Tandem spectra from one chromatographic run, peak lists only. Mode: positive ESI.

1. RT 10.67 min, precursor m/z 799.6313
mz[184.072] = 100
mz[796.612] = 32
mz[795.608] = 19
mz[185.076] = 17
mz[797.618] = 14
mz[146.981] = 7
mz[124.999] = 5

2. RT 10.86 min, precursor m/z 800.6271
mz[184.072] = 100
mz[797.624] = 33
mz[796.613] = 24
mz[185.076] = 16
mz[146.982] = 13
mz[125.001] = 8
mz[186.078] = 8
mz[798.620] = 8
mz[790.559] = 6

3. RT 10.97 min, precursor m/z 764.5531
mz[184.072] = 100
mz[764.553] = 9
mz[146.982] = 9
mz[125.000] = 5

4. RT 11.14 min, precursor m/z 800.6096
mz[184.072] = 100
mz[797.613] = 32
mz[796.610] = 29
mz[185.076] = 20
mz[798.625] = 17
mz[125.001] = 9
mz[146.982] = 8
mz[800.609] = 5
mz[794.581] = 5
mz[768.574] = 5
mz[784.589] = 4

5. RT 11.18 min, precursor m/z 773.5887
mz[184.073] = 100
mz[773.591] = 12
mz[769.588] = 9
mz[770.595] = 9
mz[185.074] = 6
mz[771.601] = 5

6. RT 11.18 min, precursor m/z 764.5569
mz[184.073] = 100
mz[764.552] = 9
mz[146.982] = 8
mz[760.585] = 6
mz[185.072] = 4

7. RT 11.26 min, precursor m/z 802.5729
mz[184.073] = 100
mz[146.981] = 29
mz[802.574] = 18
mz[185.078] = 12
mz[623.497] = 12
mz[800.624] = 10
mz[798.602] = 9
mz[125.000] = 8
mz[799.611] = 8
mz[601.513] = 8
mz[794.597] = 8
mz[743.505] = 6
mz[186.076] = 6
mz[747.490] = 6

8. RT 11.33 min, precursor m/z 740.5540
mz[184.072] = 100
mz[740.558] = 14
mz[146.980] = 11
mz[603.532] = 9
mz[185.076] = 4
mz[125.000] = 4
mz[683.500] = 4

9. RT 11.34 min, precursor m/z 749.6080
mz[184.073] = 100
mz[746.599] = 25
mz[747.604] = 21
mz[185.075] = 9
mz[125.002] = 4

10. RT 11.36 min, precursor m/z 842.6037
mz[184.073] = 100
mz[839.637] = 25
mz[838.627] = 23
mz[185.075] = 16
mz[842.599] = 16
mz[840.639] = 15
mz[146.983] = 13
mz[125.000] = 12
mz[661.552] = 8
mz[186.075] = 6
mz[784.544] = 6

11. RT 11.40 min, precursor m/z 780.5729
mz[184.072] = 100
mz[185.077] = 7
mz[146.982] = 7
mz[125.002] = 6
mz[776.524] = 6
mz[756.551] = 5

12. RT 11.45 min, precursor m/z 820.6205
mz[184.073] = 100
mz[820.624] = 20
mz[818.609] = 12
mz[146.983] = 9
mz[185.077] = 8
mz[817.590] = 7
mz[816.579] = 6

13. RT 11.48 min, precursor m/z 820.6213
mz[184.073] = 100
mz[820.618] = 15
mz[818.602] = 10
mz[146.980] = 9
mz[817.578] = 7
mz[756.548] = 7
mz[810.607] = 7
mz[125.000] = 6
mz[185.076] = 6
mz[816.594] = 4
mz[760.591] = 4

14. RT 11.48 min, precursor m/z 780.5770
mz[184.073] = 100
mz[146.981] = 21
mz[756.560] = 14
mz[577.518] = 9
mz[723.490] = 8
mz[780.586] = 7
mz[734.577] = 6
mz[735.573] = 5
mz[599.491] = 5
mz[239.234] = 4

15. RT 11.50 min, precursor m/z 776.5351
mz[184.072] = 100
mz[774.609] = 20
mz[773.612] = 17
mz[774.537] = 17
mz[772.606] = 12
mz[185.075] = 7
mz[146.980] = 7
mz[186.077] = 5
mz[125.001] = 4

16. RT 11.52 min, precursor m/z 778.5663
mz[184.072] = 100
mz[146.981] = 21
mz[778.565] = 15
mz[723.489] = 11
mz[577.516] = 10
mz[124.996] = 10
mz[774.548] = 10
mz[756.537] = 9
mz[185.077] = 8
mz[774.640] = 7
mz[265.247] = 7
mz[768.586] = 7
mz[720.583] = 5
mz[776.554] = 5

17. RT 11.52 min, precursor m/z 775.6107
mz[184.073] = 100
mz[772.616] = 16
mz[773.615] = 13
mz[185.076] = 9
mz[771.603] = 6
mz[775.618] = 4

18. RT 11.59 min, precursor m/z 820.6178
mz[184.072] = 100
mz[146.980] = 13
mz[810.600] = 11
mz[820.609] = 11
mz[756.549] = 9
mz[818.604] = 8
mz[185.073] = 7
mz[757.548] = 6
mz[760.572] = 6
mz[573.481] = 6
mz[649.499] = 5
mz[186.076] = 4
mz[761.591] = 4

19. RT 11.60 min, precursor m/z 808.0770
mz[184.074] = 100
mz[185.075] = 5

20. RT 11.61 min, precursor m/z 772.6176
mz[184.073] = 100
mz[772.619] = 20
mz[770.603] = 18
mz[146.981] = 8
mz[760.585] = 7
mz[185.075] = 6
mz[769.589] = 5
mz[768.582] = 5

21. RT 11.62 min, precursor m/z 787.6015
mz[184.073] = 100
mz[784.582] = 16
mz[783.570] = 14
mz[146.982] = 10
mz[185.074] = 10
mz[787.610] = 9
mz[785.585] = 9
mz[756.545] = 7
mz[734.567] = 6
mz[603.532] = 5
mz[757.558] = 5
mz[125.000] = 4
mz[605.553] = 4

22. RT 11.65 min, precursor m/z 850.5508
mz[184.071] = 100
mz[850.545] = 29
mz[146.981] = 24
mz[848.650] = 21
mz[577.521] = 16
mz[783.566] = 12
mz[782.552] = 11
mz[599.495] = 10
mz[723.493] = 9
mz[185.075] = 8
mz[125.002] = 6
mz[578.526] = 5
mz[780.536] = 5
mz[725.511] = 4

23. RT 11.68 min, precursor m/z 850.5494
mz[184.072] = 100
mz[848.655] = 29
mz[782.563] = 22
mz[146.983] = 22
mz[850.549] = 21
mz[599.502] = 14
mz[577.518] = 11
mz[783.555] = 10
mz[783.575] = 8
mz[124.999] = 8
mz[185.078] = 8
mz[600.507] = 7
mz[724.507] = 7
mz[723.499] = 5

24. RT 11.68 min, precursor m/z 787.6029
mz[184.073] = 100
mz[787.602] = 14
mz[783.576] = 13
mz[784.574] = 12
mz[146.982] = 11
mz[785.587] = 5
mz[185.074] = 5
mz[186.078] = 4

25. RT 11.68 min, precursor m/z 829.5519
mz[184.071] = 100
mz[829.557] = 21
mz[146.981] = 17
mz[649.514] = 14
mz[185.075] = 9
mz[650.522] = 9
mz[757.552] = 8
mz[627.529] = 6
mz[773.506] = 6
mz[341.306] = 6
mz[826.669] = 5

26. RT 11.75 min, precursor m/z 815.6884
mz[184.073] = 100
mz[185.076] = 13
mz[812.609] = 12
mz[813.683] = 11
mz[811.606] = 10
mz[337.273] = 4

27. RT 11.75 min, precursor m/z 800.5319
mz[184.072] = 100
mz[797.629] = 21
mz[185.074] = 15
mz[146.982] = 12
mz[798.618] = 9
mz[800.534] = 9
mz[783.569] = 9
mz[796.629] = 8
mz[782.569] = 6
mz[650.518] = 6
mz[798.553] = 6
mz[760.600] = 5
mz[756.551] = 5
mz[761.576] = 5

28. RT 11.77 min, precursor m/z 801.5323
mz[184.073] = 100
mz[146.982] = 19
mz[185.078] = 18
mz[782.565] = 13
mz[798.631] = 11
mz[797.624] = 11
mz[798.549] = 11
mz[757.543] = 11
mz[761.591] = 10
mz[801.529] = 10
mz[799.544] = 9
mz[798.576] = 8
mz[186.080] = 7
mz[760.570] = 7

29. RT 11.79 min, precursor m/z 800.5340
mz[184.073] = 100
mz[797.618] = 13
mz[185.076] = 13
mz[146.980] = 11
mz[796.615] = 9
mz[800.522] = 7
mz[782.564] = 7
mz[798.560] = 7
mz[783.566] = 6
mz[760.587] = 6
mz[125.001] = 6
mz[186.077] = 6
mz[757.552] = 5
mz[599.498] = 5

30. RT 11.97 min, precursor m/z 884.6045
mz[884.607] = 100
mz[283.020] = 14
mz[184.071] = 13
mz[881.522] = 11
mz[146.979] = 8
mz[882.527] = 8
mz[882.487] = 7
mz[387.284] = 7
mz[286.982] = 5
mz[783.567] = 5
mz[284.021] = 4
mz[625.510] = 4

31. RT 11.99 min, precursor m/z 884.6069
mz[884.607] = 100
mz[146.983] = 10
mz[283.016] = 9
mz[387.286] = 7
mz[882.518] = 4
mz[626.518] = 4
mz[184.070] = 4
mz[783.570] = 4

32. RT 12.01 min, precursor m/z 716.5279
mz[184.072] = 100
mz[716.537] = 10
mz[124.998] = 4
mz[556.536] = 4

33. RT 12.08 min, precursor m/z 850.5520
mz[184.072] = 100
mz[850.555] = 40
mz[599.498] = 27
mz[575.503] = 25
mz[782.562] = 25
mz[146.981] = 25
mz[848.660] = 16
mz[783.572] = 14
mz[577.509] = 13
mz[723.491] = 13
mz[576.505] = 9
mz[578.530] = 7
mz[784.570] = 7
mz[265.249] = 6

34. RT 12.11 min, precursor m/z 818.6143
mz[184.073] = 100
mz[339.288] = 19
mz[146.980] = 13
mz[361.270] = 13
mz[185.075] = 12
mz[760.577] = 12
mz[782.565] = 12
mz[340.287] = 10
mz[814.686] = 10
mz[815.693] = 9
mz[463.222] = 8
mz[629.549] = 6
mz[761.586] = 6
mz[362.276] = 6

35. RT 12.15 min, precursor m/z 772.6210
mz[184.073] = 100
mz[772.621] = 23
mz[760.585] = 11
mz[146.981] = 9
mz[185.075] = 9
mz[770.598] = 8
mz[761.587] = 7
mz[756.552] = 5

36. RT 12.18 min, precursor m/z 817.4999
mz[184.072] = 100
mz[814.684] = 17
mz[813.680] = 14
mz[817.499] = 13
mz[185.076] = 12
mz[146.980] = 9
mz[339.288] = 8
mz[313.271] = 7
mz[815.699] = 7
mz[760.592] = 6
mz[782.580] = 5
mz[361.269] = 4
mz[387.292] = 4

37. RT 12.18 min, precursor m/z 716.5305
mz[184.072] = 100
mz[146.982] = 8
mz[700.462] = 8
mz[716.533] = 8
mz[678.506] = 5

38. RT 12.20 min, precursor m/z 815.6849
mz[184.071] = 100
mz[813.675] = 22
mz[185.075] = 10
mz[811.600] = 10
mz[146.980] = 8
mz[125.000] = 8
mz[363.279] = 8
mz[812.604] = 7
mz[782.557] = 7
mz[815.690] = 5
mz[339.288] = 5
mz[760.576] = 5

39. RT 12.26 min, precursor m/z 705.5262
mz[184.072] = 100
mz[339.290] = 26
mz[702.532] = 22
mz[705.526] = 10
mz[703.544] = 9
mz[313.271] = 9
mz[185.076] = 9
mz[364.259] = 6
mz[266.278] = 5
mz[365.260] = 5
mz[279.262] = 4

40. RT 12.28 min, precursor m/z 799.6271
mz[184.073] = 100
mz[797.626] = 16
mz[796.613] = 15
mz[795.614] = 10
mz[796.506] = 9
mz[185.076] = 9
mz[782.572] = 8
mz[146.981] = 7
mz[756.559] = 7
mz[783.562] = 7
mz[786.616] = 6
mz[124.999] = 4
mz[797.531] = 4

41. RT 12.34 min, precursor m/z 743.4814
mz[184.072] = 100
mz[195.002] = 15
mz[743.482] = 8
mz[146.981] = 8
mz[185.075] = 7
mz[125.000] = 6
mz[704.525] = 6
mz[550.487] = 5
mz[726.506] = 4

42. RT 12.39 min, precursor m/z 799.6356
mz[184.072] = 100
mz[796.613] = 16
mz[185.076] = 10
mz[799.627] = 8
mz[795.611] = 8
mz[797.618] = 7
mz[146.982] = 6
mz[760.577] = 6
mz[783.563] = 6

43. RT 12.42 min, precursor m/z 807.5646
mz[184.073] = 100
mz[749.511] = 12
mz[146.981] = 11
mz[625.514] = 11
mz[804.548] = 8
mz[750.503] = 7
mz[603.527] = 5
mz[805.548] = 4
mz[783.585] = 4

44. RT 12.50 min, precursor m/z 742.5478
mz[184.073] = 100
mz[146.982] = 17
mz[742.559] = 13
mz[195.004] = 10
mz[704.525] = 7
mz[550.495] = 7
mz[726.502] = 6
mz[543.431] = 5
mz[313.272] = 5
mz[185.073] = 5

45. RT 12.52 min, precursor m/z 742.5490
mz[184.072] = 100
mz[146.981] = 19
mz[726.504] = 15
mz[727.500] = 12
mz[185.077] = 11
mz[704.515] = 10
mz[742.545] = 9
mz[550.495] = 8
mz[705.525] = 7
mz[600.501] = 6
mz[735.590] = 6
mz[549.486] = 6
mz[313.267] = 5
mz[577.523] = 5

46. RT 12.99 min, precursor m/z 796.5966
mz[184.072] = 100
mz[146.981] = 23
mz[782.563] = 20
mz[783.568] = 15
mz[339.289] = 13
mz[794.611] = 13
mz[655.568] = 10
mz[340.291] = 8
mz[337.260] = 7
mz[760.582] = 7
mz[756.543] = 6
mz[124.999] = 6
mz[620.488] = 5
mz[727.511] = 5

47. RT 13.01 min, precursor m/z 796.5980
mz[184.072] = 100
mz[794.603] = 16
mz[655.563] = 13
mz[146.981] = 12
mz[796.605] = 9
mz[657.570] = 8
mz[124.999] = 7
mz[339.286] = 7
mz[656.563] = 6
mz[782.562] = 6
mz[341.313] = 5
mz[340.291] = 5
mz[645.480] = 5
mz[267.271] = 5

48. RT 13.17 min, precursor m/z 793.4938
mz[184.071] = 100
mz[793.496] = 27
mz[198.973] = 26
mz[146.981] = 25
mz[185.075] = 22
mz[603.528] = 17
mz[782.572] = 16
mz[649.519] = 10
mz[605.545] = 9
mz[783.567] = 9
mz[604.534] = 9
mz[789.621] = 8
mz[655.577] = 8
mz[121.101] = 8

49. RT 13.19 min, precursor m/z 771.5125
mz[184.073] = 100
mz[195.001] = 45
mz[771.513] = 43
mz[578.517] = 18
mz[577.519] = 13
mz[579.526] = 10
mz[760.584] = 9
mz[146.981] = 8
mz[176.991] = 7
mz[185.073] = 7
mz[723.488] = 6
mz[761.588] = 5
mz[768.573] = 5
mz[265.247] = 5

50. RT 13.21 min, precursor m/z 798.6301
mz[184.073] = 100
mz[796.604] = 26
mz[798.638] = 23
mz[146.981] = 23
mz[195.000] = 21
mz[656.570] = 13
mz[795.612] = 10
mz[185.075] = 9
mz[782.564] = 9
mz[655.564] = 9
mz[796.520] = 8
mz[515.268] = 8
mz[313.270] = 7
mz[597.477] = 7

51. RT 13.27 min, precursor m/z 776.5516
mz[184.073] = 100
mz[125.001] = 6
mz[772.507] = 6
mz[774.628] = 6
mz[595.471] = 5
mz[773.628] = 5
mz[146.980] = 5
mz[773.526] = 4
mz[195.005] = 4

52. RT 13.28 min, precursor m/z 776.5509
mz[184.072] = 100
mz[146.981] = 16
mz[124.999] = 9
mz[772.509] = 7
mz[195.004] = 7
mz[773.521] = 6
mz[185.076] = 5
mz[573.483] = 5
mz[772.595] = 5
mz[773.625] = 4
mz[774.641] = 4

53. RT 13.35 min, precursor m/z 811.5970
mz[184.072] = 100
mz[808.574] = 28
mz[809.581] = 26
mz[146.981] = 22
mz[807.571] = 17
mz[625.518] = 15
mz[811.602] = 13
mz[185.077] = 12
mz[264.267] = 11
mz[186.077] = 7
mz[749.505] = 5
mz[793.663] = 4

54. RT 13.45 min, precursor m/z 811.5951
mz[184.071] = 100
mz[808.571] = 36
mz[809.580] = 31
mz[146.982] = 30
mz[811.598] = 17
mz[807.574] = 13
mz[625.523] = 11
mz[603.535] = 8
mz[185.070] = 8
mz[264.264] = 7
mz[265.255] = 7
mz[627.516] = 6
mz[628.532] = 6
mz[463.217] = 6

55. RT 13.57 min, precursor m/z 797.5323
mz[184.073] = 100
mz[797.522] = 21
mz[146.982] = 18
mz[195.001] = 16
mz[782.566] = 13
mz[794.610] = 10
mz[603.534] = 10
mz[625.525] = 10
mz[341.304] = 10
mz[788.609] = 10
mz[793.523] = 9
mz[794.515] = 9
mz[164.006] = 9
mz[781.559] = 9

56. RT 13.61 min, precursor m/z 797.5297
mz[184.072] = 100
mz[146.980] = 28
mz[195.003] = 20
mz[797.531] = 17
mz[794.593] = 17
mz[655.558] = 14
mz[795.615] = 13
mz[185.073] = 13
mz[339.288] = 11
mz[782.557] = 11
mz[778.537] = 8
mz[794.489] = 8
mz[625.517] = 8
mz[793.498] = 8

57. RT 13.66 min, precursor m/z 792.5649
mz[184.072] = 100
mz[788.615] = 22
mz[603.527] = 18
mz[789.616] = 18
mz[604.539] = 13
mz[790.610] = 13
mz[185.075] = 11
mz[789.524] = 10
mz[790.520] = 9
mz[788.519] = 9
mz[146.980] = 9
mz[186.078] = 6
mz[339.288] = 6
mz[125.000] = 5

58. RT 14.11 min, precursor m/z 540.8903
mz[264.267] = 100
mz[520.508] = 39
mz[521.512] = 27
mz[265.269] = 23
mz[200.952] = 17
mz[522.511] = 12
mz[502.500] = 10
mz[503.495] = 10
mz[336.923] = 10
mz[252.267] = 9
mz[282.273] = 9
mz[490.496] = 8
mz[253.272] = 8
mz[404.918] = 7

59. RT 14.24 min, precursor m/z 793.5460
mz[184.073] = 100
mz[789.616] = 14
mz[185.074] = 12
mz[186.077] = 10
mz[790.615] = 9
mz[793.537] = 8
mz[725.553] = 7
mz[666.480] = 7
mz[605.548] = 7
mz[146.982] = 7
mz[726.561] = 5
mz[782.564] = 5
mz[603.526] = 5
mz[651.536] = 5

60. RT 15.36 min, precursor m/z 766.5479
mz[184.072] = 100
mz[764.558] = 13
mz[725.557] = 11
mz[763.598] = 10
mz[146.982] = 10
mz[766.557] = 9
mz[185.074] = 9
mz[762.609] = 8
mz[186.071] = 7
mz[542.491] = 7
mz[726.543] = 7
mz[625.515] = 6
mz[725.458] = 6
mz[667.486] = 5

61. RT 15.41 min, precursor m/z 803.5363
mz[184.072] = 100
mz[146.981] = 5
mz[185.074] = 4

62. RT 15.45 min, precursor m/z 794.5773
mz[184.072] = 100
mz[794.578] = 30
mz[146.981] = 19
mz[542.489] = 13
mz[185.075] = 10
mz[725.555] = 9
mz[125.002] = 8
mz[792.581] = 7
mz[778.524] = 7
mz[726.554] = 6
mz[543.486] = 5
mz[791.577] = 4

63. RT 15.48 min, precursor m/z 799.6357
mz[184.072] = 100
mz[796.603] = 21
mz[146.980] = 15
mz[799.633] = 9
mz[185.076] = 9
mz[786.603] = 8
mz[797.605] = 7
mz[795.521] = 7
mz[795.574] = 6
mz[783.560] = 6
mz[782.555] = 6
mz[752.540] = 5
mz[621.486] = 5

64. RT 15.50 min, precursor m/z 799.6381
mz[184.072] = 100
mz[796.615] = 23
mz[146.980] = 17
mz[797.620] = 15
mz[185.077] = 13
mz[725.563] = 8
mz[186.073] = 7
mz[782.590] = 7
mz[125.000] = 5
mz[778.545] = 5

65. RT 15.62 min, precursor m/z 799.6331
mz[184.072] = 100
mz[796.625] = 16
mz[146.981] = 11
mz[796.572] = 10
mz[185.074] = 10
mz[797.619] = 8
mz[621.491] = 8
mz[799.640] = 7
mz[795.583] = 6
mz[782.573] = 6
mz[786.595] = 6
mz[489.229] = 5
mz[778.532] = 5
mz[542.477] = 5

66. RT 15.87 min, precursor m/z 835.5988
mz[184.071] = 100
mz[832.583] = 20
mz[833.583] = 16
mz[831.564] = 11
mz[835.591] = 9
mz[804.558] = 7
mz[146.979] = 6
mz[185.076] = 6
mz[124.998] = 5
mz[725.561] = 5

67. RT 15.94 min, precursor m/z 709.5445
mz[184.073] = 100
mz[706.538] = 44
mz[707.541] = 21
mz[185.076] = 9

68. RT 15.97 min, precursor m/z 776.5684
mz[184.073] = 100
mz[776.567] = 13
mz[146.982] = 9
mz[725.569] = 6
mz[773.626] = 6
mz[133.100] = 5
mz[773.530] = 5
mz[774.617] = 5
mz[772.608] = 4
mz[728.520] = 4

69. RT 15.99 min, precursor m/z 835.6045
mz[184.072] = 100
mz[832.573] = 22
mz[835.603] = 14
mz[146.983] = 10
mz[831.564] = 9
mz[833.588] = 8
mz[185.078] = 7

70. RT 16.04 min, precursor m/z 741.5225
mz[184.071] = 100
mz[601.516] = 27
mz[602.513] = 21
mz[732.550] = 19
mz[728.524] = 17
mz[146.981] = 15
mz[185.073] = 12
mz[571.467] = 10
mz[599.489] = 7
mz[545.442] = 7
mz[729.525] = 6
mz[124.998] = 6
mz[725.571] = 5
mz[551.494] = 5

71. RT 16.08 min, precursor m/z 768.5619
mz[184.072] = 100
mz[728.522] = 16
mz[146.981] = 12
mz[706.538] = 10
mz[729.528] = 9
mz[185.076] = 9
mz[754.533] = 9
mz[766.567] = 7
mz[732.549] = 7
mz[755.546] = 6
mz[733.552] = 5
mz[647.503] = 4

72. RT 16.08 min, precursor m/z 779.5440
mz[184.073] = 100

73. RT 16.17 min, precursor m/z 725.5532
mz[146.982] = 100
mz[184.073] = 61
mz[725.558] = 46
mz[523.473] = 39
mz[361.276] = 31
mz[585.520] = 27
mz[364.260] = 21
mz[545.457] = 21
mz[542.495] = 19
mz[669.445] = 16
mz[239.233] = 15
mz[670.456] = 13
mz[583.508] = 13
mz[524.477] = 10

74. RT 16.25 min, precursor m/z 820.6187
mz[184.073] = 100
mz[146.982] = 28
mz[754.537] = 24
mz[571.470] = 22
mz[549.488] = 17
mz[755.539] = 11
mz[550.488] = 9
mz[804.561] = 9
mz[185.074] = 8
mz[695.458] = 8
mz[818.597] = 8
mz[816.587] = 8
mz[805.543] = 7
mz[572.478] = 7

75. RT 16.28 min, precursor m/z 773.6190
mz[184.072] = 100
mz[146.982] = 21
mz[754.535] = 16
mz[773.627] = 14
mz[732.549] = 9
mz[770.596] = 9
mz[728.507] = 9
mz[756.535] = 7
mz[733.552] = 7
mz[185.076] = 6
mz[755.544] = 6
mz[769.570] = 6
mz[759.572] = 5
mz[770.504] = 5

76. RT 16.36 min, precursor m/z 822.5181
mz[184.072] = 100
mz[822.519] = 47
mz[754.536] = 41
mz[146.980] = 38
mz[755.540] = 18
mz[571.471] = 18
mz[695.464] = 13
mz[572.462] = 11
mz[549.485] = 9
mz[820.592] = 7
mz[697.460] = 6
mz[185.072] = 5
mz[808.582] = 5
mz[782.577] = 5

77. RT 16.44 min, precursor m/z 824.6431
mz[184.073] = 100
mz[754.535] = 43
mz[822.638] = 27
mz[822.521] = 26
mz[824.633] = 22
mz[571.474] = 21
mz[146.980] = 21
mz[755.541] = 16
mz[549.487] = 15
mz[550.494] = 12
mz[185.075] = 12
mz[756.519] = 9
mz[572.477] = 9
mz[696.459] = 7

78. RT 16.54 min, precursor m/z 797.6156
mz[184.073] = 100
mz[146.982] = 17
mz[185.075] = 11
mz[794.601] = 11
mz[797.619] = 10
mz[780.552] = 9
mz[795.607] = 8
mz[781.561] = 4
mz[754.535] = 4

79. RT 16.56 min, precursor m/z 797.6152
mz[184.072] = 100
mz[146.980] = 15
mz[797.615] = 13
mz[795.595] = 9
mz[185.075] = 9
mz[794.590] = 9
mz[780.540] = 8
mz[754.527] = 7
mz[781.548] = 6
mz[606.551] = 5
mz[104.108] = 5
mz[125.001] = 5
mz[727.582] = 4

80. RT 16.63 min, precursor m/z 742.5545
mz[184.072] = 100
mz[605.554] = 21
mz[732.543] = 13
mz[740.552] = 12
mz[146.981] = 10
mz[185.077] = 9
mz[728.526] = 7
mz[601.531] = 5
mz[733.562] = 5
mz[729.523] = 5
mz[597.489] = 5
mz[125.000] = 4
mz[706.531] = 4
mz[734.570] = 4

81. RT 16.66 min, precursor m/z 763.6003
mz[184.073] = 100
mz[759.570] = 19
mz[760.575] = 17
mz[185.075] = 13
mz[761.584] = 8

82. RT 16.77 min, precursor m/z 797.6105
mz[184.071] = 100
mz[146.981] = 14
mz[185.074] = 14
mz[780.544] = 12
mz[795.579] = 12
mz[605.552] = 10
mz[797.620] = 10
mz[653.547] = 8
mz[794.595] = 8
mz[125.000] = 7
mz[793.583] = 5
mz[606.547] = 5
mz[758.573] = 5
mz[654.551] = 5

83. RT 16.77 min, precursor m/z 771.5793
mz[184.073] = 100
mz[758.570] = 17
mz[767.572] = 15
mz[768.560] = 14
mz[146.980] = 12
mz[185.074] = 9
mz[759.567] = 9
mz[754.537] = 7
mz[627.536] = 5
mz[769.571] = 5
mz[186.078] = 5
mz[125.000] = 5

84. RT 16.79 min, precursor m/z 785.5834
mz[184.072] = 100
mz[785.583] = 14
mz[185.074] = 5
mz[782.560] = 5

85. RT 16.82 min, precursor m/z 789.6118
mz[184.072] = 100
mz[786.595] = 18
mz[185.075] = 9
mz[787.595] = 9
mz[789.610] = 7
mz[785.582] = 7
mz[605.545] = 5

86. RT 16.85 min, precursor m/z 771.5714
mz[184.071] = 100
mz[758.566] = 20
mz[767.571] = 11
mz[759.568] = 11
mz[185.074] = 11
mz[146.980] = 11
mz[768.568] = 10
mz[769.569] = 7
mz[732.543] = 5
mz[186.077] = 5
mz[754.535] = 4

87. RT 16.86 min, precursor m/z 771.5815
mz[184.072] = 100
mz[758.565] = 18
mz[767.572] = 17
mz[768.574] = 17
mz[146.981] = 16
mz[185.074] = 14
mz[759.567] = 10
mz[769.570] = 8
mz[754.529] = 6
mz[125.000] = 6
mz[732.549] = 6
mz[760.576] = 4

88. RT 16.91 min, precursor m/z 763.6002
mz[184.073] = 100
mz[759.574] = 18
mz[185.075] = 14
mz[760.578] = 13
mz[761.583] = 7

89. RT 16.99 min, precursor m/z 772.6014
mz[184.073] = 100
mz[628.536] = 27
mz[627.531] = 27
mz[768.558] = 23
mz[759.570] = 16
mz[146.983] = 14
mz[769.558] = 13
mz[770.571] = 12
mz[185.077] = 12
mz[629.538] = 11
mz[754.528] = 9
mz[758.562] = 8
mz[186.076] = 7
mz[732.554] = 6

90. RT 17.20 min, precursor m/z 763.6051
mz[184.073] = 100
mz[760.577] = 22
mz[759.576] = 17
mz[185.075] = 13
mz[186.077] = 8
mz[125.004] = 5

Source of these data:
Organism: Homo sapiens
Instrument: maXis
Study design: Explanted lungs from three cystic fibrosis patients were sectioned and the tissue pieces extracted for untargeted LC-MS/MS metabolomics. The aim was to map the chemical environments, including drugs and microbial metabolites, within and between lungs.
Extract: ethyl acetate:methanol:water 2:2:1
Clinical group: cystic fibrosis
Material: lung tissue
Project: Cystic Fibrosis Human lung tissue
Repository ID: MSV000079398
